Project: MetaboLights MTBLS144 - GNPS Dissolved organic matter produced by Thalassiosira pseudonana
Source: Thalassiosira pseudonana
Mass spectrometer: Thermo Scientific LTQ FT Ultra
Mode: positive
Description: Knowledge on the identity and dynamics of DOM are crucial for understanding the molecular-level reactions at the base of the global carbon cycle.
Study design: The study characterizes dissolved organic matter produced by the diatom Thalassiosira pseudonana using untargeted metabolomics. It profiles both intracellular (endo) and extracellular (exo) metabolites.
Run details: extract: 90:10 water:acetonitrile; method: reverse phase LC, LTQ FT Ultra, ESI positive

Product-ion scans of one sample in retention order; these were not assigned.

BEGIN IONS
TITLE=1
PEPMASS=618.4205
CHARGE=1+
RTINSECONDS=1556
247.1153 28
291.3147 100
292.0774 19
335.3721 11
431.2111 8
447.1357 55
448.2136 10
452.4857 13
483.3022 10
530.3399 14
551.2823 15
560.1939 12
573.1702 69
574.2560 12
END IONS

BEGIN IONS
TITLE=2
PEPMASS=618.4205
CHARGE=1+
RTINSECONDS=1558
192.8421 18
210.1615 9
217.1405 12
235.0464 16
247.3092 9
291.3654 86
335.0260 35
359.2100 14
431.1659 14
442.4187 8
447.1343 45
570.3251 10
573.1904 100
574.2245 10
END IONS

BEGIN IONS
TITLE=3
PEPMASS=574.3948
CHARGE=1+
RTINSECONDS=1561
191.0215 8
209.1674 8
247.1969 17
291.1934 39
315.3035 17
316.8639 7
318.9265 29
321.1696 7
335.0762 17
359.0905 11
403.0353 90
439.0198 7
529.2271 100
529.9670 9
END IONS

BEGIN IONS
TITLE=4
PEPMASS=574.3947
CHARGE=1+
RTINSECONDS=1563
174.9425 8
177.0192 14
208.9939 17
247.2251 28
291.2236 55
315.1925 11
316.8027 15
318.8991 62
320.0627 14
320.9517 10
335.1458 23
403.1660 80
529.2350 100
530.2590 11
END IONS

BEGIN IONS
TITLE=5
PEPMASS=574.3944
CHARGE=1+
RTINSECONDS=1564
208.9502 16
247.2020 32
248.1455 9
291.1811 42
292.1198 12
317.1638 17
318.9851 95
319.7668 21
403.2151 63
404.1497 26
506.9043 10
529.3627 100
533.3676 21
537.3038 20
END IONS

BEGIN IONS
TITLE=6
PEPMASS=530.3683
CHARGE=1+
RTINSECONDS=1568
165.1671 15
209.1050 7
291.2425 24
334.9850 10
359.1272 100
360.0884 10
483.8323 4
485.1744 73
486.1786 21
END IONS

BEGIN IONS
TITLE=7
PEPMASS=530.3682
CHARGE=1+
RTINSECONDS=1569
164.9997 10
177.1984 5
209.1519 6
291.1999 29
292.3084 7
359.1259 100
360.2158 13
485.1539 65
486.2908 22
END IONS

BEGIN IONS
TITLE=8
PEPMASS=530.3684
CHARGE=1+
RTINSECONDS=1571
165.0793 13
209.2535 4
220.9005 5
227.1681 5
289.3536 5
291.2130 33
359.1028 91
360.0828 21
457.4999 4
461.1276 4
471.2881 5
485.1463 100
486.1067 10
486.7737 7
END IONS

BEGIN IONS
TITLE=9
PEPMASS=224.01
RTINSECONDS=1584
143.0629 14
182.0769 14
182.9249 100
200.9095 8
END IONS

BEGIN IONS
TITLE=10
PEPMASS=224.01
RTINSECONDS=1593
143.1797 10
182.1740 24
182.9608 100
183.9053 8
END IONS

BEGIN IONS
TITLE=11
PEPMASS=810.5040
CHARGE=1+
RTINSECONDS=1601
385.4061 11
583.3378 16
584.3876 4
669.4192 100
670.2701 9
END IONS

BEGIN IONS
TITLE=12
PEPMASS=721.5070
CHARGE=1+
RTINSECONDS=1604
343.3025 17
469.2411 41
521.9079 18
533.9048 78
535.2324 26
579.6253 19
580.4723 59
583.1693 49
595.4495 100
639.7939 19
643.7899 21
659.5352 18
673.7577 27
674.5557 85
END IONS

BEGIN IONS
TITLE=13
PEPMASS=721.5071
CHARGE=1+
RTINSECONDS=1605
235.1661 19
343.1486 20
384.2204 21
534.3234 18
535.6346 23
584.8284 35
595.1725 100
596.4539 30
607.3331 19
653.3484 34
653.9020 34
656.0630 22
674.7253 39
675.2320 36
END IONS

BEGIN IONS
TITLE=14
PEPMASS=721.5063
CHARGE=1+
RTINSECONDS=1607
343.1254 34
469.3176 74
534.8452 29
575.0701 42
594.6508 36
595.4614 70
596.6111 46
652.6113 44
653.6734 45
654.4028 36
658.9002 29
674.8033 100
685.4183 53
719.9757 34
END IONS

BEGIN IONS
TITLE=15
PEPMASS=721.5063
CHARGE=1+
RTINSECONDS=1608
261.2459 43
261.8348 37
409.0840 33
469.1064 55
533.9084 76
536.0391 38
577.1187 32
595.0635 77
596.2130 63
634.0085 35
646.9487 100
662.1974 42
675.3291 68
694.5214 62
END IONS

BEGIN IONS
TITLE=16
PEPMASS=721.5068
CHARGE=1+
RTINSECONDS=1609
453.5269 42
480.2577 42
480.8005 33
533.9174 97
595.2466 89
596.3722 59
597.1760 27
621.4664 26
636.6443 66
647.2715 35
653.1721 35
674.6988 100
684.4419 25
686.3742 32
END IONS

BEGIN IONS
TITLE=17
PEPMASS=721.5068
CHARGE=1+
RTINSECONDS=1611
327.1524 20
343.1940 67
469.3652 26
534.3046 22
535.1964 26
536.6151 35
580.2228 43
595.1551 100
604.2547 24
621.1622 28
652.4681 41
662.0494 25
674.5248 27
675.6430 32
END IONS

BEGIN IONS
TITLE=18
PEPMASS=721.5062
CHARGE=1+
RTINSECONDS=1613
342.8685 50
469.2606 53
534.0278 49
552.8082 49
584.7499 34
594.2073 33
595.0416 48
595.5527 94
651.9681 36
652.9947 70
654.1172 33
669.8994 34
674.8694 93
676.0008 100
END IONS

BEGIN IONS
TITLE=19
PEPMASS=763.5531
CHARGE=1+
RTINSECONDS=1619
337.1996 10
434.3371 21
464.7534 20
557.6694 16
607.2983 100
626.6923 22
636.2501 18
663.2339 52
671.0262 17
689.8882 12
696.1154 18
703.5319 16
716.7943 45
717.7346 36
END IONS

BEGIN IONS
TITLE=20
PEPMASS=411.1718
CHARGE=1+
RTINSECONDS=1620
327.0733 15
369.1407 100
370.1792 17
END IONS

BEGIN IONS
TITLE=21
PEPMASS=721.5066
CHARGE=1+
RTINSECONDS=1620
335.0934 58
343.1096 100
355.1691 31
454.2459 33
469.1953 64
535.8890 70
551.0909 33
553.3179 56
586.5760 45
594.4394 48
644.2233 29
646.2858 49
653.0843 44
662.9094 80
END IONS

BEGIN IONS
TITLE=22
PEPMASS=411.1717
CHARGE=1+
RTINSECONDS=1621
327.0594 17
369.1269 100
370.0851 19
END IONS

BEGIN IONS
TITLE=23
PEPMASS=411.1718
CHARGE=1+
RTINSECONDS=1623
327.0043 17
369.0673 100
370.0936 20
END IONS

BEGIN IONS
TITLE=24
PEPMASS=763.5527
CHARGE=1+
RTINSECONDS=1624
343.3220 64
361.3121 41
456.6645 47
531.4046 100
576.5716 51
605.9796 44
611.1317 86
618.3092 40
619.3030 82
642.8925 42
664.1667 64
694.9155 69
714.9513 85
717.7878 80
END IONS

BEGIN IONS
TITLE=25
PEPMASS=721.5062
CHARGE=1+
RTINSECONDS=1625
343.1358 28
466.1866 13
469.1126 24
470.1161 22
536.4738 16
584.5973 24
585.1099 14
594.4235 22
595.2579 100
607.0306 13
653.9190 13
654.5325 12
656.3600 22
675.9723 24
END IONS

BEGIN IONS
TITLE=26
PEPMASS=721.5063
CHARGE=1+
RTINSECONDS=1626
350.3874 86
469.3908 76
527.2863 69
581.1750 56
585.4881 89
586.1913 74
594.8179 100
596.4243 50
614.4310 59
634.6345 72
635.6102 47
674.6765 81
675.2952 91
685.3009 54
END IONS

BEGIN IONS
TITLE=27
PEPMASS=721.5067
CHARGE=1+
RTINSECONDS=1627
469.1943 70
506.7156 42
549.3208 53
582.1683 46
584.7542 29
585.4227 29
588.8027 43
594.3521 33
595.1218 100
658.3156 29
662.3483 56
674.6919 47
677.3148 29
685.8588 54
END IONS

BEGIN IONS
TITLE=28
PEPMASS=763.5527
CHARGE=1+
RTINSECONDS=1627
304.9721 47
402.4332 100
403.2208 48
430.9153 59
595.0386 31
605.2805 29
615.4040 28
673.4132 40
695.0004 62
703.3641 25
704.4810 27
705.5439 61
717.3126 69
727.1561 77
END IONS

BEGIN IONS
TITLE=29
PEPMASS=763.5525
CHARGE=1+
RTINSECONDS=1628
334.2438 31
361.4031 40
437.4102 30
446.8905 51
518.9096 25
607.5930 40
664.7216 45
672.6554 51
679.6084 21
694.5773 68
707.4202 25
716.6887 93
717.3304 100
726.6095 38
END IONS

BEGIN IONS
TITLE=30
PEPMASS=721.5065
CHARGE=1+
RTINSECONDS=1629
217.0740 49
467.2477 24
468.7829 26
485.7985 32
522.5303 23
534.0969 57
557.2581 24
588.6669 51
595.4867 53
652.7996 36
657.0189 24
663.3896 31
674.4079 100
675.0265 46
END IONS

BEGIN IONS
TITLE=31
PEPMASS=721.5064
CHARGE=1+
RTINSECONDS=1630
469.3087 37
475.9397 19
584.5350 48
585.6526 23
589.6802 19
593.8305 19
595.5176 100
596.5312 42
653.6256 26
654.5026 24
662.1657 25
675.0219 39
675.5568 33
676.5500 21
END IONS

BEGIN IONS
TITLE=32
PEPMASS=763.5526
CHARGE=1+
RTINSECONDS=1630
490.6747 27
532.7987 37
557.1935 18
621.9144 29
637.2875 27
647.8987 24
687.1259 19
694.6725 25
696.5380 14
700.1502 30
706.7253 32
716.7089 100
720.3740 24
726.8752 34
END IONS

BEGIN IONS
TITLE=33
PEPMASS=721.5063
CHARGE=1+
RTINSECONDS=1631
315.1313 34
360.0114 34
453.0498 66
469.1959 36
585.7144 47
596.2845 100
605.2956 51
647.4740 49
651.8051 39
657.5044 63
662.0938 52
674.1528 56
674.8624 48
685.9194 59
END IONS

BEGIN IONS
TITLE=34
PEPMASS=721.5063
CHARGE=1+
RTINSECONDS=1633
334.6969 24
343.0585 23
375.1228 18
452.0671 22
455.3560 26
469.0321 34
538.9935 20
593.2224 37
595.3909 35
663.3214 20
674.6635 100
675.2999 25
682.3437 18
685.1687 18
END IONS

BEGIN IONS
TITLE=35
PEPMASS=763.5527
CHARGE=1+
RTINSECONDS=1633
327.9106 83
441.1943 37
479.3678 31
624.5297 33
628.0297 34
649.8145 38
677.6771 33
695.6672 96
696.4164 64
703.7379 38
706.5712 30
716.8107 39
717.7712 100
721.7426 65
END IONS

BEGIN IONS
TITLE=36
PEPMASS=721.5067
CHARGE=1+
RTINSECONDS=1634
410.0553 33
414.0588 35
447.5338 87
469.2119 31
533.7957 35
593.1243 37
595.1799 37
596.2032 39
658.1467 49
662.4531 60
666.2278 30
674.8134 82
675.5760 100
684.6335 43
END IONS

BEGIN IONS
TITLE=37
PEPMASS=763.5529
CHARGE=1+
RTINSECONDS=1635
318.2461 32
408.1791 29
423.1957 24
474.7242 36
574.5180 63
592.8654 32
626.0677 52
694.7375 99
703.6715 28
712.2176 54
716.1218 98
716.8928 100
717.6435 29
727.0696 98
END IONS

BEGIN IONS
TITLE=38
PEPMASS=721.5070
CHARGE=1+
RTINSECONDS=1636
336.7837 34
457.9323 27
469.9616 23
477.7957 38
568.6260 48
590.6165 33
594.3535 57
595.6319 63
652.6421 45
656.6652 71
662.4214 100
673.8231 58
680.0353 36
683.8478 59
END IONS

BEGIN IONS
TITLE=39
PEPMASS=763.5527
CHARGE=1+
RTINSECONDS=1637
559.0261 51
616.9942 21
627.3972 26
631.1937 18
638.4084 22
664.4268 23
678.3309 25
694.2540 83
695.5777 30
704.5209 100
705.6932 18
716.6955 29
726.6962 15
734.0383 16
END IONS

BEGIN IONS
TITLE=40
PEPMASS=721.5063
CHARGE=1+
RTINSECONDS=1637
293.0313 42
526.8408 57
584.4642 100
594.0928 42
594.7965 38
595.4158 57
653.0557 47
653.8303 45
656.6498 35
663.4354 35
673.9517 29
674.9910 41
676.0528 41
677.0632 38
END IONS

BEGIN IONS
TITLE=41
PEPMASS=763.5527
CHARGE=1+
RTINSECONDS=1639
504.5161 49
509.9733 48
519.2537 42
585.3642 46
621.4482 35
635.4039 32
644.8067 43
663.3964 75
675.4799 42
678.2676 52
696.1129 29
704.9628 80
717.9808 39
727.1242 100
END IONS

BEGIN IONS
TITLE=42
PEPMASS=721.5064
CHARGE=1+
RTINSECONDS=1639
414.1644 39
532.7803 47
537.3021 37
551.6982 34
580.2899 54
589.1711 33
595.3381 51
612.5115 33
651.6130 33
661.9929 77
674.7448 100
683.4357 35
684.3192 46
685.8744 77
END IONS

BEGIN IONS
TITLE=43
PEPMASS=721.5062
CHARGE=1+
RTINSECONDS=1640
414.2032 30
427.2638 21
441.7162 35
470.4893 38
594.4383 87
595.3452 62
639.9780 27
649.4536 22
651.5507 69
652.7303 99
663.0289 46
674.3098 100
675.2149 30
676.0540 41
END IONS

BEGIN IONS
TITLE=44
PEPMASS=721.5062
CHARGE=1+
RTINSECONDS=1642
328.2362 86
454.3171 53
527.5424 59
530.6943 47
537.7693 42
579.0981 44
579.8651 39
595.2513 39
642.8379 45
651.9518 100
653.9530 50
664.0023 50
675.9698 45
677.7531 49
END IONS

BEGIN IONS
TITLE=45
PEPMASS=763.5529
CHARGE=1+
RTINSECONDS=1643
429.2701 50
546.5348 27
566.9867 35
580.2986 42
622.5921 33
625.0793 36
626.4924 84
627.1316 39
646.7670 50
694.5347 34
703.3759 37
705.5870 55
716.5472 100
717.4994 30
END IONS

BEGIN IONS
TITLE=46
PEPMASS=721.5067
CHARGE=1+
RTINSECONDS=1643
412.4914 26
468.7392 31
469.3240 43
528.0573 46
580.2180 40
584.4244 24
594.9030 56
595.4047 23
631.8348 32
638.8085 21
651.5847 36
662.8086 33
674.9954 100
694.3152 29
END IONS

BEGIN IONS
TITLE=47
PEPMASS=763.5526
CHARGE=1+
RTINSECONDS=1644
405.3863 65
492.4822 23
554.4669 22
565.5935 36
577.0980 41
596.8715 66
642.3407 36
645.0060 35
647.0018 26
695.0312 27
717.4052 25
718.0549 46
720.6674 33
727.2484 100
END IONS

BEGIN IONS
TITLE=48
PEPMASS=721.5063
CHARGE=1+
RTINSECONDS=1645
466.1812 14
469.3357 11
477.2124 12
481.3033 19
584.0303 18
594.6365 49
619.4971 9
652.2183 11
654.1592 16
661.1948 10
674.4716 100
676.3281 10
679.9342 10
682.4462 14
END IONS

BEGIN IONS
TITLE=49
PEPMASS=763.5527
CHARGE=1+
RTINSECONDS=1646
344.2872 30
460.5302 55
614.4419 31
615.1224 45
624.4167 51
633.9527 66
639.6524 34
686.3538 72
694.3274 37
694.9906 100
702.5475 59
716.7634 93
717.6318 51
727.3159 74
END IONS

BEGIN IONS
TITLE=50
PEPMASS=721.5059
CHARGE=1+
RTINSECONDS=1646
518.7093 17
536.2973 11
547.8703 11
558.7252 18
566.4824 12
584.1209 31
595.2639 100
596.2566 19
603.7294 14
635.5076 12
673.8181 28
674.9342 23
684.4514 12
685.2551 11
END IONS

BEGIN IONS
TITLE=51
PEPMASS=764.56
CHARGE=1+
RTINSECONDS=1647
322.1861 38
571.2505 35
578.6592 61
611.6135 42
617.0507 67
627.8420 63
647.2737 30
678.0372 42
695.8857 100
717.2063 41
717.8679 86
718.6298 98
725.8707 37
729.1725 100
END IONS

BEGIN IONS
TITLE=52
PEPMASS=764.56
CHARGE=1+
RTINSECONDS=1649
482.3998 50
563.3530 55
570.2685 54
606.5872 55
683.6163 100
694.9958 69
695.5498 76
696.5680 75
705.1313 94
706.0358 99
717.5948 66
718.3898 78
719.0137 56
719.5359 56
END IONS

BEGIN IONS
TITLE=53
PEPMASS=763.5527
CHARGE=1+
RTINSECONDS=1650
281.3393 45
501.5573 100
538.2689 60
572.4157 52
618.7432 80
636.1356 61
648.0332 58
694.5447 84
695.4146 57
703.0649 50
716.6248 53
717.1856 49
718.0987 47
719.6122 85
END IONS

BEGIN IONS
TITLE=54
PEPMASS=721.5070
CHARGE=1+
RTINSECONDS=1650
355.2001 42
360.0919 53
403.3475 35
580.3038 36
594.3818 50
595.4783 71
601.5776 54
635.2231 44
652.9196 37
654.7209 48
661.2624 44
662.1625 39
674.6631 100
675.3464 67
END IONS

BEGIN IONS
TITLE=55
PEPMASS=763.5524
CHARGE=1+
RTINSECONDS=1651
307.2365 39
478.2404 44
506.1513 44
510.1395 50
523.5417 79
600.8028 53
626.5301 56
644.6547 46
673.1219 40
681.5392 77
705.5366 76
717.0256 54
717.6215 100
725.3286 58
END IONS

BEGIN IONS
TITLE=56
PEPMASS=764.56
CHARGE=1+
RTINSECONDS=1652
432.5019 36
462.9009 36
465.4236 25
489.3702 21
529.8232 41
600.8303 22
618.3564 20
637.4202 37
646.9150 24
679.3690 26
681.4067 40
695.4994 68
696.5511 62
717.4382 100
END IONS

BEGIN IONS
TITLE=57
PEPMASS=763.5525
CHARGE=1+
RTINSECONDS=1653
382.3765 62
384.7315 45
386.8344 36
556.3521 100
564.3986 34
627.1373 59
636.4146 58
637.0536 38
677.7296 75
688.2836 33
702.7518 68
704.1879 46
717.1927 94
726.6242 65
END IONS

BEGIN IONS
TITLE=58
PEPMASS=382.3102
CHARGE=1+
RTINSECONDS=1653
117.0687 8
131.0129 5
143.0201 4
159.0946 26
173.1099 19
185.1333 7
223.1704 5
255.1632 4
300.1912 100
301.2327 24
END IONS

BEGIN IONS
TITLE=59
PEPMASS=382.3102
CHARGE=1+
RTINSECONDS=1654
117.1284 7
131.0441 7
143.1309 4
159.1392 28
173.0968 21
185.0748 7
223.1195 6
255.1524 5
300.1301 100
301.2593 20
382.3120 5
END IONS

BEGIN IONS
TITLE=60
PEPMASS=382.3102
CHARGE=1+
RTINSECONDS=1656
117.1347 5
131.1314 7
159.1179 24
173.0509 24
185.1682 5
223.1744 7
255.1726 4
300.1506 100
301.1891 15
END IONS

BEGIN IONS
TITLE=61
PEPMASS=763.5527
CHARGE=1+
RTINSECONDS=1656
315.1577 49
381.1848 32
399.0495 40
472.2803 20
501.2113 20
536.2074 23
537.0620 32
637.0972 100
694.9102 24
696.4200 19
716.3810 48
720.4741 37
721.0439 19
724.5539 53
END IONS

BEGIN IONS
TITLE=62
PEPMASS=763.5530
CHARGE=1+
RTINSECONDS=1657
359.9506 26
490.7585 21
509.5395 20
511.5098 26
538.1536 22
626.9065 22
671.4884 28
677.7988 32
686.0284 18
695.0749 44
704.0805 49
708.5820 21
716.8752 100
717.7215 21
END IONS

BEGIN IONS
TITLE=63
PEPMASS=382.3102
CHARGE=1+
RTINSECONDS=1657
117.0627 8
131.0686 4
159.0956 24
171.1087 6
173.1652 19
223.1336 5
241.1693 5
255.2637 6
300.1867 100
301.2708 28
END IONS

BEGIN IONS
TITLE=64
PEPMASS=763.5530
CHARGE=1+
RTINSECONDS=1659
491.1019 63
508.3269 75
527.1172 42
543.1132 39
558.6165 42
577.0505 47
651.1998 41
677.6808 42
682.4864 46
688.6317 100
694.7921 58
695.7052 50
709.9263 45
726.4069 53
END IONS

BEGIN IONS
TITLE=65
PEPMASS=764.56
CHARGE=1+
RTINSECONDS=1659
382.4562 32
510.3212 22
511.1770 28
530.2343 26
552.0705 19
627.1922 18
627.8346 31
628.6548 49
678.6727 20
695.0270 28
717.8699 100
718.3950 27
720.2791 47
728.1696 36
END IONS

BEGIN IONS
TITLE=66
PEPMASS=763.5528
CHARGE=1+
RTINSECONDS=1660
383.3232 26
507.3810 22
511.7626 19
537.2291 24
609.2334 100
626.9135 38
636.8088 15
678.3616 13
694.3455 20
694.9159 27
704.6492 46
715.8101 21
723.4477 18
724.3421 16
END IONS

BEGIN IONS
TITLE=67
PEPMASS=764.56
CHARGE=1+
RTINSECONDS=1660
328.7805 27
490.3504 47
550.6720 51
557.8954 26
611.4684 44
678.8298 24
681.7898 26
696.1221 100
696.9374 35
717.5270 26
718.8802 68
719.6483 49
728.7931 97
735.9503 24
END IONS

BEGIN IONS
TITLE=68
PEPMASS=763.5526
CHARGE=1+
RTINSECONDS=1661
373.4128 68
454.3820 18
517.3241 31
592.8480 31
610.7586 34
626.8938 39
636.2543 55
694.9768 33
703.3676 20
716.5647 25
717.2012 100
717.7799 49
718.5608 54
724.4000 39
END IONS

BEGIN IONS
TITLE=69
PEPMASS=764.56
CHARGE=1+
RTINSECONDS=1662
463.5264 35
560.3276 27
624.6225 37
625.3825 94
628.8459 58
648.8886 94
696.3748 53
705.4467 46
710.8365 70
717.0125 87
717.7103 79
718.5411 32
720.8292 43
727.9212 100
END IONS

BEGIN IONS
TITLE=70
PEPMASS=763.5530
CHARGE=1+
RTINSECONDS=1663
327.1694 30
415.3911 60
557.4094 24
558.6931 42
627.3823 59
642.6853 36
644.9481 26
684.8098 33
686.1708 61
695.6830 81
705.4329 41
716.3924 33
717.1227 100
726.7408 64
END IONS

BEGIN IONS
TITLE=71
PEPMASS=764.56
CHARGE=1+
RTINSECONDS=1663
431.1726 19
475.7005 15
489.4491 18
579.8257 20
613.1843 30
628.7800 39
638.0419 17
649.5047 26
696.6489 43
700.8680 18
704.3640 24
705.4098 42
717.7781 16
718.7334 100
END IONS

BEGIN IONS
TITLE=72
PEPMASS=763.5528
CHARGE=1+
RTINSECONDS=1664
577.0278 47
618.2412 67
626.6568 35
647.6955 75
650.5363 86
676.2531 45
694.8116 100
695.6458 50
696.7934 51
704.3154 55
706.5944 47
707.3701 40
717.9314 47
719.4515 42
END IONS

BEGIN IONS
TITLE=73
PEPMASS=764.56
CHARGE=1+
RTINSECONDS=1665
489.3985 35
525.3914 32
567.5073 37
580.2264 100
627.7910 72
687.7092 39
696.6172 42
700.8314 44
704.4142 64
706.6632 50
717.2699 30
718.5300 56
719.5198 82
721.2641 62
END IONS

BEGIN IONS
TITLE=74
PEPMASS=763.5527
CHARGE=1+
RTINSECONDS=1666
511.4324 36
521.4311 33
558.2265 30
576.8094 31
580.3510 43
583.5107 36
626.7152 31
627.5555 42
664.7117 38
680.5124 35
694.7717 52
695.5222 48
705.0970 100
717.4244 33
END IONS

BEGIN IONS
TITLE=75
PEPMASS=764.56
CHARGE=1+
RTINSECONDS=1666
394.8815 23
395.4583 11
481.4655 18
489.2993 100
517.1274 17
623.3640 17
627.7181 30
636.5438 9
649.2506 19
664.3657 9
696.9436 9
709.4473 10
717.9626 46
718.7976 17
END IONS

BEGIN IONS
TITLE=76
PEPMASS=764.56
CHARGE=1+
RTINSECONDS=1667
405.3059 35
417.0906 37
476.4680 57
489.1624 32
496.0545 29
505.4137 23
517.4410 100
570.7255 34
627.2761 59
695.7010 72
696.4360 86
706.0591 22
721.2157 39
728.6010 60
END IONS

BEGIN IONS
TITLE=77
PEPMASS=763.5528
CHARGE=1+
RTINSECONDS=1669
250.0042 36
445.0997 36
485.3836 43
536.9219 35
577.5921 38
626.3769 56
628.3234 31
637.3552 56
647.6848 100
669.4116 36
695.8312 63
706.5796 35
716.7435 37
720.3411 48
END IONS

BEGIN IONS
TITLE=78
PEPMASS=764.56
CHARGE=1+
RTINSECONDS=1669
431.8295 39
455.4615 66
477.6812 38
478.3074 50
525.0776 41
563.3393 32
570.6720 38
678.7230 54
695.7648 48
696.5020 100
704.4557 34
718.1223 69
718.9333 71
729.3256 36
END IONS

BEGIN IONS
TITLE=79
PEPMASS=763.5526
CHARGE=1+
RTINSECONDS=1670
491.7043 17
557.6556 33
564.9853 18
579.4523 38
636.1609 17
647.4279 31
663.5340 20
694.5930 52
695.9455 43
716.5430 28
717.1592 100
718.0036 15
719.0796 15
728.7164 34
END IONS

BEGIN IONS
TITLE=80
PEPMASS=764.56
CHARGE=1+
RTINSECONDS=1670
382.1795 35
462.8279 45
465.4426 100
489.4750 40
492.6661 37
530.3152 68
578.0366 75
627.7792 31
678.1159 48
696.4529 65
697.5043 30
716.9562 32
718.2760 30
719.0327 46
END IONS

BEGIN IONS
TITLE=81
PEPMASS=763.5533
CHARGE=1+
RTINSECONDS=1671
346.1783 43
485.0825 25
494.2629 24
505.0134 31
531.1354 35
578.3593 37
648.0627 38
669.8602 30
678.3382 36
694.9158 30
698.6467 24
703.1933 31
716.7361 100
728.4478 35
END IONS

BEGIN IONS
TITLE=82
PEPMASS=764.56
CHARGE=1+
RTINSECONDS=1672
472.7012 41
489.3513 65
550.6679 96
580.4362 64
610.2168 57
637.3368 66
671.4471 47
683.6181 42
703.5679 64
708.5717 100
717.5695 52
718.1376 62
729.0938 46
735.1642 70
END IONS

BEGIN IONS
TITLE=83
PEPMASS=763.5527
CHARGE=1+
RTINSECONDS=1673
510.2755 28
515.2547 26
539.3455 32
568.4966 42
611.1990 35
617.2292 40
619.4888 37
627.5716 43
636.4628 95
694.4912 41
705.5287 29
716.5240 100
717.8840 46
727.3829 31
END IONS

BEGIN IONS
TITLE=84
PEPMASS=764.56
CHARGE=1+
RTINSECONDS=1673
269.2029 35
435.1637 47
558.2885 17
577.9531 100
639.4966 29
643.4956 27
649.2688 46
663.0095 46
682.7045 35
696.2467 72
706.2126 26
710.9975 39
718.1101 82
719.1857 84
END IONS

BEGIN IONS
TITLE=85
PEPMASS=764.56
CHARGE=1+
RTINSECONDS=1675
481.1507 28
486.6580 19
546.8489 41
550.9279 23
560.7585 20
597.0979 22
622.1969 41
643.6024 27
696.9419 54
698.3410 27
717.5120 50
718.2982 100
719.4484 35
732.8963 48
END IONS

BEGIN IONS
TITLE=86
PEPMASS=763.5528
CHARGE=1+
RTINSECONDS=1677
328.0077 24
339.2545 28
412.6800 26
509.2988 38
543.8447 23
561.7255 54
568.6013 33
578.1713 50
678.5491 26
694.3215 42
695.9576 40
704.5103 100
706.6541 23
720.2599 35
END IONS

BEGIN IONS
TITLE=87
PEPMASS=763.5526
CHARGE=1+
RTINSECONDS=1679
394.3670 21
409.7045 17
524.8627 28
620.6207 25
625.2767 21
626.5227 29
636.2887 31
656.1523 48
694.4724 100
695.6442 39
709.9503 39
716.6178 80
717.4523 47
727.3229 25
END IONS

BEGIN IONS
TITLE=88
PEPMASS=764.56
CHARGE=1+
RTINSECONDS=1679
594.9214 25
627.9125 32
636.5005 45
638.1966 38
644.3871 50
647.9992 55
691.0792 23
695.7309 35
698.7499 31
705.3830 100
709.0137 42
718.5563 69
725.1155 33
729.5793 21
END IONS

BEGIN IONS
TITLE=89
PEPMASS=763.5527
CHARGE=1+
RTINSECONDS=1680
447.5057 21
583.5630 51
589.0527 25
601.6447 42
649.3145 26
676.6165 20
677.5052 40
679.6122 27
682.6649 32
694.1235 100
694.8615 40
709.2250 27
718.0508 25
721.1702 19
END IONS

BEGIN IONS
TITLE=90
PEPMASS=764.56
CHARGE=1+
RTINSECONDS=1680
459.3178 34
469.1527 41
570.9724 41
627.9231 25
635.5210 27
675.5939 24
680.1343 24
693.5554 35
695.7406 40
696.8682 100
705.5485 97
717.5798 75
718.5114 54
719.2501 26
END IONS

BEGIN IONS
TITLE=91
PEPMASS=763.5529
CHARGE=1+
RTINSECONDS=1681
447.2043 24
471.1131 27
567.6976 44
595.0425 48
618.7916 50
626.5912 28
664.6881 43
677.6719 24
689.0329 33
690.4452 39
693.9163 24
715.5934 35
716.8214 100
718.6405 51
END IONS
